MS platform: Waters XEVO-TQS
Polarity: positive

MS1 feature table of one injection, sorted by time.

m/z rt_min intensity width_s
207.167 17.42 3.7e6 19
295.257 17.42 3.4e6 76
200.829 17.47 4.8e6 70
206.911 17.47 3.5e6 32
148.972 17.52 4.5e6 142
210.112 17.52 4.1e6 38
138.024 17.52 3.6e6 32
114.080 17.52 3.4e6 28
125.860 17.52 3.3e6 25
60.363 17.52 3.2e6 35
167.218 17.58 4.0e6 47
228.230 17.58 3.9e6 35
278.613 17.58 3.9e6 54
183.288 17.58 3.8e6 76
202.046 17.58 3.7e6 73
151.981 17.58 3.7e6 41
183.800 17.58 3.5e6 44
280.021 17.63 4.2e6 54
200.765 17.63 4.1e6 108
109.982 17.63 3.8e6 22
295.129 17.63 3.7e6 47
269.074 17.68 4.1e6 19
275.860 17.68 4.1e6 95
201.278 17.68 3.9e6 79
184.056 17.68 3.8e6 16
149.164 17.68 3.5e6 22
199.933 17.68 3.1e6 19
276.052 17.74 4.9e6 89
190.842 17.74 4.3e6 22
224.069 17.74 4.2e6 44
206.847 17.74 3.9e6 35
359.786 17.74 3.8e6 13
184.824 17.74 3.4e6 25
275.988 17.79 4.8e6 63
167.090 17.79 4.7e6 142
199.421 17.79 4.3e6 79
354.152 17.79 3.8e6 66
200.894 17.79 3.8e6 85
114.272 17.79 3.6e6 44
354.216 17.84 4.4e6 79
354.280 17.84 4.1e6 44
152.941 17.84 4.0e6 95
152.109 17.84 3.5e6 16
279.957 17.84 3.2e6 32
334.243 17.84 3.1e6 25
337.444 17.89 4.7e6 70
336.676 17.89 4.6e6 47
276.244 17.89 4.3e6 92
167.026 17.89 4.3e6 60
272.083 17.89 3.7e6 22
170.932 17.95 4.2e6 47
154.158 17.95 4.0e6 41
137.256 17.95 4.0e6 16
269.202 17.95 3.9e6 51
165.170 18.00 4.9e6 57
141.866 18.00 4.4e6 16
141.994 18.00 4.3e6 60
153.134 18.00 4.2e6 32
276.116 18.05 4.5e6 66
312.862 18.05 4.0e6 19
206.975 18.10 4.6e6 44
97.881 18.10 4.3e6 25
314.078 18.10 3.7e6 35
148.844 18.16 4.8e6 70
280.085 18.16 4.6e6 54
167.218 18.16 4.4e6 22
153.198 18.16 4.3e6 28
165.106 18.16 4.0e6 47
295.001 18.16 3.8e6 38
171.252 18.16 3.7e6 13
126.884 18.16 3.4e6 22
125.924 18.21 4.2e6 38
207.039 18.21 3.9e6 70
82.900 18.21 3.9e6 35
149.228 18.21 3.8e6 98
239.305 18.21 3.8e6 28
162.993 18.21 3.8e6 35
183.224 18.21 3.8e6 117
193.211 18.21 3.0e6 25
165.042 18.26 4.9e6 57
164.978 18.26 4.7e6 28
354.344 18.26 4.2e6 63
338.533 18.26 3.8e6 25
181.687 18.26 3.8e6 19
138.216 18.26 3.4e6 19
183.288 18.32 4.8e6 25
58.698 18.32 4.5e6 38
190.906 18.32 4.5e6 66
338.468 18.32 4.4e6 25
363.691 18.32 4.3e6 19
191.162 18.32 4.3e6 44
209.216 18.32 4.3e6 28
201.982 18.32 4.2e6 60
338.020 18.32 4.1e6 35
333.859 18.32 4.0e6 25
179.062 18.32 4.0e6 22
359.786 18.32 4.0e6 28
184.952 18.37 4.2e6 51
183.096 18.37 3.8e6 60
114.208 18.37 3.8e6 35
